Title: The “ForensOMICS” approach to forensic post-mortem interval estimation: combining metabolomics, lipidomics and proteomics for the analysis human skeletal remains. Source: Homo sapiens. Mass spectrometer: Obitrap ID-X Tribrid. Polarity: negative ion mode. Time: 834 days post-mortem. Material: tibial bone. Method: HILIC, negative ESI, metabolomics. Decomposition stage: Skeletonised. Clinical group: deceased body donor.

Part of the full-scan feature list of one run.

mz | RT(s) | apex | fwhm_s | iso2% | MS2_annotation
391.250 | 142 | 1.9e5 | 5 | - |
669.455 | 144 | 2.7e5 | 6 | 15 |
447.062 | 144 | 2.0e5 | 6 | 23 |
691.395 | 145 | 2.0e5 | 5 | 35 |
701.424 | 145 | 3.1e5 | 6 | 13 |
655.418 | 145 | 2.0e5 | 5 | 16 |
479.327 | 147 | 2.6e5 | 5 | - |
437.101 | 148 | 8.7e6 | 5 | 5 |
779.550 | 148 | 3.2e5 | 8 | 18 |
368.081 | 148 | 3.1e5 | 56 | - |
777.535 | 149 | 2.2e5 | 10 | - |
505.209 | 149 | 2.0e5 | 5 | 15 |
353.141 | 152 | 3.2e5 | 6 | - |
405.266 | 152 | 2.9e5 | 6 | - |
416.372 | 153 | 3.0e6 | 5 | 3 |
658.397 | 153 | 4.5e5 | 14 | 18 |
417.132 | 153 | 3.5e5 | 5 | - |
793.565 | 154 | 1.8e5 | 10 | - |
549.417 | 156 | 1.3e6 | 6 | 6 |
581.138 | 157 | 4.9e5 | 5 | 34 |
477.122 | 157 | 2.4e5 | 5 | 66 |
463.341 | 157 | 2.0e5 | 6 | - | C28H47O5-
708.469 | 157 | 1.9e5 | 5 | 12 |
508.347 | 166 | 2.3e5 | 32 | 14 |
485.315 | 167 | 7.6e5 | 5 | 9 |
495.313 | 167 | 2.2e5 | 5 | - |
439.282 | 167 | 2.1e5 | 11 | - |
505.391 | 167 | 3.2e6 | 4 | 4 |
492.360 | 167 | 1.7e6 | 16 | - |
722.485 | 167 | 4.9e5 | 4 | 11 |
417.132 | 167 | 4.9e5 | 5 | - |
369.239 | 167 | 4.4e5 | 12 | - |
805.566 | 167 | 3.1e5 | 11 | - |
475.341 | 167 | 2.9e5 | 5 | 16 | C29H47O5-
553.394 | 167 | 2.8e5 | 5 | - |
486.305 | 167 | 2.4e5 | 4 | - |
468.342 | 167 | 2.2e5 | 5 | - |
368.245 | 167 | 2.2e5 | 12 | - |
617.352 | 167 | 1.9e5 | 15 | - |
588.895 | 168 | 2.2e5 | 8 | - |
450.331 | 168 | 2.0e5 | 5 | - |
511.471 | 168 | 1.3e6 | 5 | 7 | C32H63O4-
378.916 | 168 | 3.0e5 | 12 | - |
440.282 | 168 | 2.0e5 | 7 | - |
377.271 | 169 | 2.0e7 | 8 | 2 |
465.302 | 169 | 5.8e6 | 4 | 3 |
491.357 | 169 | 4.9e6 | 16 | - |
355.156 | 169 | 4.9e6 | 8 | 3 |
608.487 | 169 | 8.0e5 | 6 | - |
658.397 | 169 | 7.2e5 | 15 | - |
450.312 | 169 | 7.2e5 | 16 | - |
587.505 | 169 | 7.0e5 | 5 | - |
544.311 | 169 | 6.7e5 | 8 | 10 |
405.266 | 169 | 6.4e5 | 6 | - |
482.358 | 169 | 5.5e5 | 5 | - |
371.315 | 169 | 4.3e5 | 6 | - |
616.350 | 169 | 4.3e5 | 16 | - |
493.357 | 169 | 3.9e5 | 16 | 10 |
403.286 | 169 | 3.9e5 | 8 | - |
691.534 | 169 | 3.9e5 | 8 | 16 |
569.334 | 169 | 3.5e5 | 11 | 14 |
374.130 | 169 | 3.2e5 | 8 | 32 |
564.263 | 169 | 3.2e5 | 6 | 12 |
652.463 | 169 | 2.8e5 | 6 | - |
779.551 | 169 | 2.8e5 | 6 | - |
594.393 | 169 | 2.5e5 | 5 | - |
514.891 | 169 | 2.4e5 | 7 | - |
405.302 | 169 | 2.3e5 | 8 | - |
421.283 | 169 | 1.9e5 | 9 | - |
458.877 | 169 | 1.8e5 | 10 | - |
797.575 | 169 | 1.8e5 | 4 | - |
455.248 | 169 | 1.8e5 | 5 | - |
469.284 | 170 | 7.8e5 | 5 | - |
579.410 | 170 | 5.6e5 | 5 | - |
452.920 | 170 | 4.4e5 | 11 | - |
384.933 | 170 | 3.9e5 | 12 | - |
520.908 | 170 | 3.1e5 | 9 | - |
577.394 | 170 | 2.8e5 | 5 | - |
446.904 | 170 | 2.5e5 | 8 | - |
593.476 | 170 | 2.1e5 | 8 | - |
477.156 | 170 | 1.8e5 | 6 | 49 |
419.318 | 170 | 5.1e5 | 11 | - |
511.331 | 170 | 3.4e5 | 6 | - |
807.580 | 170 | 3.0e5 | 10 | - |
453.393 | 171 | 1.8e6 | 6 | 4 | C28H53O4-
693.478 | 171 | 4.3e5 | 6 | - |
353.162 | 171 | 2.2e5 | 8 | - |
567.410 | 171 | 5.1e5 | 5 | 10 |
470.358 | 172 | 2.4e5 | 5 | - |
653.463 | 172 | 1.7e5 | 8 | - |
449.310 | 173 | 2.2e6 | 17 | - |
379.267 | 173 | 9.3e5 | 12 | - |
613.520 | 173 | 4.9e5 | 7 | - |
537.486 | 173 | 3.2e5 | 4 | - | C34H65O4-
681.478 | 173 | 2.0e5 | 5 | - |
367.242 | 173 | 1.1e6 | 12 | - |
481.328 | 174 | 2.5e5 | 8 | 37 |
563.502 | 175 | 1.8e5 | 5 | - |
381.172 | 176 | 1.3e6 | 7 | - |
821.597 | 176 | 3.0e5 | 9 | 18 |
479.408 | 177 | 3.7e5 | 7 | - |
707.493 | 177 | 2.4e5 | 7 | 11 |
496.373 | 177 | 1.9e5 | 6 | - |
655.156 | 179 | 1.3e6 | 5 | 41 |
819.582 | 179 | 2.2e5 | 7 | - |
505.424 | 181 | 3.3e5 | 7 | - | C32H57O4-
835.612 | 181 | 2.5e5 | 13 | - |
833.597 | 187 | 1.7e5 | 9 | - |
681.478 | 190 | 4.9e5 | 6 | 9 | C36H65N4O8-
531.406 | 190 | 3.0e5 | 6 | - |
795.455 | 190 | 2.2e5 | 5 | 14 |
671.449 | 191 | 2.7e5 | 6 | 37 |
433.268 | 191 | 1.9e5 | 6 | - |
485.315 | 192 | 1.2e6 | 6 | 6 | C32H41N2O2-
370.273 | 192 | 8.7e5 | 6 | 3 |
548.310 | 192 | 2.2e5 | 6 | 11 |
369.169 | 192 | 1.7e5 | 5 | - |
355.320 | 192 | 2.5e5 | 17 | - |
1007.581 | 193 | 8.5e5 | 6 | 20 |
473.315 | 193 | 5.5e5 | 5 | 5 |
467.408 | 194 | 1.8e5 | 9 | - | C29H55O4-
697.464 | 194 | 1.8e5 | 6 | 41 |
521.382 | 195 | 5.1e5 | 6 | 7 |
707.493 | 195 | 3.5e5 | 6 | 13 |
511.331 | 196 | 3.7e5 | 11 | - |
396.289 | 196 | 3.0e5 | 11 | - |
533.422 | 197 | 5.1e6 | 7 | 6 |
763.480 | 197 | 2.8e5 | 5 | 12 |
601.409 | 197 | 2.1e5 | 6 | 8 |
685.465 | 198 | 8.6e5 | 7 | 35 |
809.470 | 198 | 7.6e5 | 5 | 20 |
588.427 | 199 | 2.2e5 | 8 | - |
695.493 | 200 | 1.9e6 | 7 | 10 | C37H67N4O8-
354.278 | 200 | 3.5e5 | 5 | - |
467.304 | 200 | 3.9e5 | 7 | 10 |
483.299 | 201 | 1.2e6 | 6 | - |
712.483 | 201 | 4.2e5 | 10 | - |
409.366 | 201 | 3.2e5 | 5 | - |
1033.597 | 201 | 2.8e5 | 15 | 28 |
567.533 | 202 | 1.7e5 | 4 | - |
394.261 | 203 | 5.0e5 | 7 | 14 |
738.499 | 203 | 2.1e5 | 7 | 16 |
499.331 | 203 | 1.8e5 | 12 | - |
481.424 | 203 | 3.7e6 | 8 | 6 | C30H57O4-
721.509 | 203 | 2.8e6 | 6 | 11 |
383.187 | 203 | 2.6e6 | 5 | 4 |
399.346 | 203 | 1.0e6 | 8 | 5 | C24H47O4-
367.242 | 203 | 8.0e5 | 6 | 41 |
711.480 | 203 | 7.2e5 | 6 | - |
1007.581 | 203 | 6.7e5 | 5 | 22 |
379.267 | 203 | 4.7e5 | 8 | - |
509.315 | 203 | 3.5e5 | 6 | - |
508.347 | 203 | 3.1e5 | 8 | - |
713.480 | 203 | 3.0e5 | 7 | 7 |
497.315 | 203 | 2.8e5 | 5 | - |
493.358 | 203 | 2.6e5 | 12 | - |
615.536 | 203 | 2.6e5 | 5 | 16 |
650.534 | 203 | 2.5e5 | 6 | 9 |
544.311 | 203 | 2.3e5 | 5 | - |
521.336 | 203 | 2.1e5 | 5 | - |
503.406 | 203 | 1.9e5 | 8 | - |
493.320 | 203 | 1.8e5 | 5 | - |
997.553 | 204 | 2.4e5 | 4 | 40 |
615.481 | 204 | 2.2e5 | 8 | 11 |
435.382 | 205 | 2.5e5 | 6 | - |
709.509 | 206 | 3.3e6 | 5 | 13 |
699.480 | 206 | 8.3e5 | 6 | 36 |
427.352 | 206 | 1.9e5 | 5 | - |
823.486 | 207 | 4.5e5 | 5 | 20 |
469.320 | 207 | 1.8e5 | 5 | - |
729.175 | 210 | 8.6e5 | 5 | 52 |
735.525 | 210 | 1.6e6 | 6 | 11 |
726.499 | 210 | 3.9e5 | 11 | - |
752.515 | 210 | 3.0e5 | 6 | - |
507.440 | 210 | 2.9e5 | 9 | - | C32H59O4-
590.443 | 211 | 7.0e5 | 6 | 9 | C32H64NO6S-
725.496 | 212 | 6.6e5 | 7 | - |
849.501 | 213 | 6.2e5 | 6 | 18 |
727.496 | 213 | 2.7e5 | 7 | - |
803.511 | 213 | 2.4e5 | 6 | 19 |
427.232 | 214 | 2.3e6 | 6 | 6 |
417.203 | 214 | 4.7e5 | 6 | 43 |
634.469 | 217 | 9.1e5 | 6 | 10 |
961.600 | 221 | 3.9e5 | 6 | 23 |
354.278 | 225 | 2.0e6 | 6 | 4 | C24H36NO-
417.274 | 225 | 1.8e5 | 6 | - |
1025.604 | 227 | 2.2e5 | 6 | 45 |
380.294 | 228 | 7.5e5 | 6 | 4 |
695.493 | 230 | 1.0e6 | 6 | 10 |
712.483 | 230 | 2.7e5 | 6 | 25 |
723.525 | 230 | 2.1e5 | 6 | 10 |
685.465 | 230 | 5.8e5 | 6 | 35 |
809.470 | 230 | 4.5e5 | 6 | 23 |
629.497 | 230 | 2.8e5 | 7 | 12 |
763.480 | 231 | 2.0e5 | 6 | 11 |
618.474 | 231 | 5.5e5 | 10 | 10 | C34H68NO6S-
709.509 | 233 | 8.6e5 | 6 | 10 |
699.480 | 233 | 5.1e5 | 6 | 33 |
823.486 | 233 | 4.0e5 | 6 | 17 |
777.496 | 233 | 1.7e5 | 6 | 11 |
368.258 | 234 | 1.8e6 | 6 | 4 |
513.346 | 234 | 5.9e5 | 6 | 7 |
398.304 | 234 | 5.1e5 | 6 | 6 |
648.485 | 234 | 1.8e5 | 6 | - |
469.258 | 235 | 2.2e5 | 5 | 54 |
431.253 | 235 | 1.9e5 | 6 | - |
849.501 | 236 | 3.7e5 | 7 | 22 |
1035.612 | 236 | 2.2e6 | 6 | 25 |
735.525 | 236 | 1.0e6 | 6 | 13 |
383.351 | 236 | 9.3e5 | 18 | 4 | C24H47O3-
725.496 | 236 | 5.8e5 | 7 | 46 |
1025.584 | 236 | 4.2e5 | 6 | 62 |
501.346 | 237 | 2.9e5 | 6 | 11 |
1052.604 | 237 | 2.6e5 | 6 | 26 |
1039.620 | 237 | 2.6e5 | 7 | 48 |
752.515 | 237 | 2.3e5 | 7 | 11 |
394.273 | 239 | 4.9e5 | 7 | - |
1061.628 | 239 | 3.9e5 | 7 | 26 |
762.535 | 243 | 2.5e5 | 7 | 15 |
723.525 | 244 | 3.1e6 | 7 | 12 |
713.496 | 244 | 1.8e6 | 7 | 36 |
837.501 | 244 | 1.4e6 | 7 | 20 |
791.511 | 244 | 6.4e5 | 7 | 12 |
459.325 | 244 | 1.8e5 | 6 | - |
437.398 | 244 | 2.5e5 | 11 | - |
561.453 | 245 | 2.8e5 | 6 | 11 |
382.309 | 245 | 1.9e5 | 6 | - |
511.331 | 246 | 2.8e5 | 6 | - |
749.540 | 247 | 3.5e6 | 9 | 13 |
863.516 | 247 | 1.5e6 | 8 | 25 |
766.530 | 247 | 7.9e5 | 9 | 14 |
817.527 | 247 | 7.6e5 | 7 | 14 |
788.551 | 247 | 2.9e5 | 8 | 17 |
739.512 | 247 | 2.0e6 | 9 | 45 |
1021.687 | 251 | 3.1e5 | 8 | 23 |
1049.629 | 251 | 3.7e5 | 7 | 20 |
463.413 | 251 | 2.2e5 | 7 | - |
439.413 | 252 | 2.1e5 | 7 | - |
1025.584 | 252 | 2.0e5 | 6 | 48 |
1035.613 | 252 | 1.1e6 | 7 | 29 |
803.193 | 254 | 5.7e5 | 6 | 58 |
1061.628 | 254 | 2.2e5 | 7 | 22 |
737.541 | 256 | 6.3e6 | 6 | 11 | C40H73N4O8-
727.512 | 256 | 2.9e6 | 6 | 41 |
851.517 | 256 | 2.4e6 | 5 | 21 |
805.527 | 256 | 1.1e6 | 5 | 12 |
776.551 | 256 | 4.9e5 | 6 | 17 |
691.533 | 256 | 2.4e5 | 6 | 14 |
754.530 | 257 | 1.8e6 | 9 | - |
509.455 | 257 | 9.8e5 | 9 | - | C32H61O4-
510.459 | 258 | 3.8e5 | 8 | 4 |
755.528 | 259 | 1.2e6 | 10 | 8 |
763.556 | 260 | 4.6e6 | 8 | 13 |
753.527 | 260 | 2.5e6 | 8 | - |
877.532 | 260 | 1.8e6 | 9 | 21 |
802.567 | 260 | 4.0e5 | 8 | 15 |
780.546 | 260 | 1.0e6 | 8 | 14 |
831.543 | 260 | 7.8e5 | 9 | 14 |
1049.628 | 269 | 2.1e5 | 8 | 27 |
737.540 | 274 | 1.8e5 | 7 | 11 |
581.512 | 276 | 1.2e6 | 6 | 10 |
505.330 | 279 | 2.7e5 | 6 | 9 |
382.309 | 283 | 1.5e6 | 6 | 4 |
445.305 | 283 | 2.0e5 | 6 | - |
1079.651 | 283 | 1.7e5 | 9 | 65 |
679.512 | 286 | 2.4e5 | 7 | - |
1053.636 | 286 | 2.1e5 | 7 | - |
751.556 | 288 | 1.7e5 | 7 | 12 |
777.571 | 291 | 2.6e5 | 9 | - |
737.540 | 295 | 8.3e5 | 6 | 12 |
727.512 | 295 | 4.7e5 | 6 | 40 |
439.413 | 295 | 3.6e5 | 6 | 5 |
763.556 | 295 | 1.2e6 | 8 | 14 | C40H80N2O9P-
396.289 | 295 | 1.2e6 | 6 | 5 |
851.517 | 295 | 3.6e5 | 6 | - |
753.527 | 296 | 7.2e5 | 9 | 43 |
780.546 | 296 | 2.5e5 | 9 | 13 |
877.532 | 297 | 5.2e5 | 9 | 21 |
831.543 | 297 | 2.6e5 | 9 | 11 |
1089.660 | 297 | 2.0e5 | 7 | - |
475.377 | 298 | 1.8e5 | 8 | 8 | C30H51O4-
1093.667 | 299 | 1.8e5 | 8 | 65 |
1063.644 | 299 | 2.6e5 | 7 | 32 |
1067.652 | 300 | 3.0e5 | 9 | 51 |
865.532 | 308 | 1.0e6 | 9 | - |
751.556 | 308 | 2.6e6 | 8 | 12 |
741.527 | 308 | 1.4e6 | 8 | 37 |
777.571 | 309 | 4.5e6 | 10 | 12 |
891.548 | 309 | 1.7e6 | 11 | 24 |
768.546 | 309 | 1.6e6 | 10 | 26 |
845.558 | 309 | 9.1e5 | 10 | 14 |
866.535 | 309 | 6.4e5 | 9 | 10 |
819.543 | 309 | 4.9e5 | 8 | - |
816.582 | 309 | 3.4e5 | 11 | - |
465.429 | 309 | 1.9e5 | 9 | - |
790.566 | 309 | 1.9e5 | 9 | 17 |
794.561 | 310 | 8.3e5 | 10 | - |
767.543 | 312 | 2.4e6 | 10 | - |
877.211 | 312 | 4.7e5 | 6 | 67 |
795.565 | 312 | 4.1e5 | 11 | 6 |
731.564 | 312 | 1.7e5 | 10 | - |
679.512 | 312 | 2.3e5 | 6 | 10 |
1049.718 | 315 | 2.7e5 | 7 | 24 |
1039.690 | 315 | 1.7e5 | 6 | 58 |
1013.674 | 317 | 2.6e5 | 7 | 42 |
1023.702 | 318 | 4.3e5 | 7 | 20 |
1077.660 | 318 | 3.7e5 | 7 | 22 |
719.531 | 319 | 5.5e5 | 7 | 11 | SM 32:1;O2, C37H75N2O6P [M+HCOO]-
804.582 | 324 | 2.4e5 | 7 | - |
755.543 | 325 | 1.6e6 | 7 | 37 |
879.548 | 325 | 1.0e6 | 7 | 22 |
833.558 | 325 | 4.3e5 | 7 | 14 |
791.587 | 325 | 7.9e6 | 8 | 14 |
781.558 | 325 | 3.9e6 | 8 | 44 |
765.572 | 325 | 3.4e6 | 7 | 12 |
905.563 | 325 | 2.4e6 | 9 | 24 |
808.577 | 325 | 1.4e6 | 8 | 14 |
830.598 | 325 | 4.9e5 | 8 | - |
859.574 | 326 | 1.1e6 | 9 | 14 |
745.546 | 326 | 5.2e5 | 6 | 16 | SM 34:2;O2, C39H77N2O6P [M+HCOO]-
622.466 | 326 | 4.0e5 | 11 | 12 | C36H64NO7-
745.580 | 326 | 2.2e5 | 8 | 18 |
835.612 | 326 | 1.7e5 | 7 | - |
831.601 | 327 | 2.4e5 | 9 | - |
693.528 | 329 | 2.6e5 | 6 | 13 |
497.261 | 331 | 1.7e6 | 6 | 4 | C32H34FN2O2-
479.372 | 331 | 4.5e5 | 6 | - | C29H51O5-
523.276 | 331 | 4.0e5 | 7 | 7 |
817.602 | 334 | 2.5e5 | 8 | 15 |
1077.659 | 338 | 2.0e5 | 6 | 24 |
693.528 | 339 | 7.4e5 | 6 | 14 |
729.505 | 339 | 2.2e5 | 6 | 34 |
584.498 | 340 | 1.7e5 | 7 | 9 |
681.485 | 341 | 2.6e5 | 6 | 19 |
567.508 | 341 | 2.4e5 | 7 | 9 |
578.453 | 342 | 2.1e5 | 6 | - |
686.474 | 343 | 7.0e5 | 7 | 10 |
588.482 | 343 | 3.1e5 | 6 | 10 | C33H66NO7-
572.429 | 348 | 4.8e6 | 6 | 8 |
733.547 | 353 | 3.6e5 | 6 | 15 | SM 33:1;O2, C38H77N2O6P [M+HCOO]-
575.469 | 353 | 2.2e5 | 6 | - |
643.440 | 355 | 2.4e5 | 6 | 13 |
805.603 | 359 | 5.6e5 | 6 | 14 |
795.574 | 359 | 2.8e5 | 7 | 44 |
919.580 | 359 | 2.3e5 | 6 | 24 |
905.563 | 363 | 5.2e5 | 8 | 23 |
791.587 | 364 | 1.7e6 | 7 | 14 |
781.558 | 364 | 9.6e5 | 7 | 41 |
859.574 | 364 | 2.6e5 | 8 | 16 |
808.577 | 364 | 2.4e5 | 8 | 15 |
763.559 | 364 | 2.7e5 | 7 | - |
765.571 | 366 | 6.9e5 | 6 | 14 |
755.542 | 366 | 3.3e5 | 6 | 39 |
879.548 | 366 | 2.0e5 | 7 | 21 |
773.530 | 367 | 1.7e5 | 6 | 14 |
467.445 | 368 | 2.6e5 | 7 | - |
951.229 | 369 | 5.9e5 | 6 | 84 |
968.219 | 369 | 1.7e5 | 5 | 71 |
634.466 | 370 | 3.0e5 | 6 | - | C37H64NO7-
762.570 | 373 | 4.6e5 | 6 | - | C41H80NO11-
759.595 | 377 | 3.0e5 | 9 | 14 |
805.603 | 378 | 7.6e6 | 8 | 15 |
795.574 | 378 | 3.6e6 | 8 | 42 |
919.579 | 378 | 2.0e6 | 9 | 24 |
873.589 | 378 | 1.2e6 | 7 | 16 |
822.592 | 378 | 9.4e5 | 8 | 13 |
752.529 | 378 | 7.6e5 | 7 | 12 | C42H74NO10-
844.613 | 378 | 4.9e5 | 9 | 16 |
847.573 | 378 | 2.7e5 | 7 | 14 |
779.587 | 379 | 1.8e6 | 7 | 15 |
769.558 | 379 | 7.9e5 | 7 | 37 |
893.563 | 379 | 4.7e5 | 7 | 23 |
772.556 | 380 | 4.5e5 | 6 | 12 |
648.493 | 382 | 2.9e6 | 7 | 9 | C37H66N3O6-
707.544 | 382 | 2.3e6 | 6 | 14 |
743.520 | 382 | 4.9e5 | 6 | 35 |
753.547 | 382 | 4.6e5 | 5 | 14 |
867.525 | 382 | 2.3e5 | 6 | 26 |
716.480 | 382 | 2.7e5 | 7 | 10 | C38H67N3NaO8-
638.464 | 382 | 2.7e5 | 7 | 39 |
906.611 | 382 | 2.5e5 | 6 | - | C47H88NO15-
770.538 | 382 | 2.3e5 | 4 | - |
821.535 | 382 | 1.9e5 | 6 | 14 | C44H76F3O10-
665.483 | 382 | 1.8e5 | 6 | 14 |
607.455 | 384 | 1.7e5 | 6 | 11 |
630.482 | 384 | 1.9e5 | 6 | - |
1173.755 | 386 | 3.8e5 | 5 | - |
831.618 | 386 | 2.4e5 | 7 | 13 |
606.471 | 386 | 9.4e5 | 10 | - | C36H64NO6-
687.538 | 386 | 1.7e5 | 6 | 13 |
747.563 | 387 | 1.0e7 | 6 | 12 |
815.550 | 387 | 1.4e6 | 7 | 14 |
883.536 | 387 | 5.1e5 | 7 | 15 |
951.523 | 387 | 2.3e5 | 6 | 16 |
737.534 | 387 | 1.8e5 | 7 | 50 |
589.445 | 389 | 3.8e5 | 7 | 11 |
819.618 | 391 | 1.8e7 | 6 | 15 |
809.590 | 391 | 5.6e6 | 7 | 41 |
933.595 | 391 | 2.3e6 | 7 | 27 |
887.605 | 391 | 1.5e6 | 7 | 15 |
